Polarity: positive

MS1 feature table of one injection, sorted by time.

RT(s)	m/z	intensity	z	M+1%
176	267.918	8.1e0	-	-
178	182.975	1.6e1	-	-
178	307.093	7.1e0	-	-
179	127.977	6.1e0	-	-
180	116.980	1.5e1	-	-
180	109.978	7.1e0	-	-
181	130.973	1.3e1	-	-
182	188.991	5.8e0	-	-
183	184.938	8.8e0	-	-
183	536.846	4.1e0	-	-
184	112.966	1.1e1	-	-
184	156.979	9.7e0	-	-
185	179.004	1.5e1	-	-
185	110.985	7.1e0	-	-
186	126.978	9.1e0	-	-
186	155.975	9.1e0	-	-
186	102.513	7.6e0	-	-
186	379.862	7.1e0	-	-
187	111.026	1.6e1	-	-
187	153.971	7.4e0	-	-
189	116.975	1.2e1	-	-
190	117.939	1.1e1	-	-
190	142.970	8.8e0	-	-
190	184.943	7.0e0	-	-
190	146.069	6.1e0	-	-
190	128.037	5.1e0	-	-
191	302.878	9.1e0	-	-
191	299.088	5.7e0	-	-
191	437.776	4.1e0	-	-
192	297.095	1.6e1	-	-
192	144.976	9.8e0	-	-
193	108.522	8.1e0	-	-
196	187.937	1.2e1	-	-
197	146.976	7.0e0	-	-
197	149.998	3.3e0	-	-
198	108.969	1.7e1	-	-
198	267.909	9.1e0	-	-
198	153.136	6.6e0	-	-
198	272.879	5.1e0	-	-
200	119.965	1.5e1	-	-
200	103.970	7.9e0	-	-
202	313.925	1.0e1	-	-
205	127.048	1.1e1	-	-
205	179.087	1.0e1	-	-
207	146.072	1.6e1	-	-
209	130.975	1.7e1	-	-
210	118.970	1.3e1	-	-
210	128.961	1.2e1	-	-
210	126.975	9.1e0	-	-
211	281.069	1.4e1	-	-
211	124.965	1.1e1	-	-
214	297.106	1.6e1	-	-
214	102.514	1.0e1	-	-
221	119.965	1.3e1	-	-
224	156.969	6.1e0	-	-
224	171.164	4.1e0	-	-
225	146.067	8.1e0	-	-
228	179.002	1.6e1	-	-
228	149.943	7.1e0	-	-
230	383.856	1.1e1	-	-
231	158.011	1.2e1	-	-
231	124.964	1.1e1	-	-
232	108.967	1.6e1	-	-
234	186.000	1.1e1	-	-
234	109.976	1.0e1	-	-
234	149.034	6.1e0	-	-
234	244.907	3.0e0	-	-
235	281.068	1.6e1	-	-
235	102.017	6.4e0	-	-
235	118.964	6.1e0	-	-
236	184.942	1.1e1	-	-
237	153.134	7.1e0	-	-
238	307.096	1.7e1	-	-
238	267.911	1.2e1	-	-
239	741.251	1.6e1	-	-
240	128.040	9.1e0	-	-
240	124.968	8.1e0	-	-
240	183.978	5.1e0	-	-
242	153.970	1.6e1	-	-
242	176.975	1.1e1	-	-
242	185.938	1.0e1	-	-
242	385.849	5.1e0	-	-
243	380.856	1.0e1	-	-
244	130.978	1.7e1	-	-
244	118.969	1.0e1	-	-
246	757.254	1.6e1	-	-
246	313.918	7.1e0	-	-
247	281.073	1.3e1	-	-
247	161.979	8.1e0	-	-
248	382.876	6.1e0	-	-
248	171.157	6.1e0	-	-
249	108.521	1.2e1	-	-
249	301.875	1.1e1	-	-
249	313.929	9.1e0	-	-
249	121.962	5.2e0	-	-
249	298.879	5.1e0	-	-
250	113.945	6.3e0	-	-
251	102.514	1.0e1	-	-
252	108.971	1.7e1	-	-
252	112.024	1.1e1	-	-
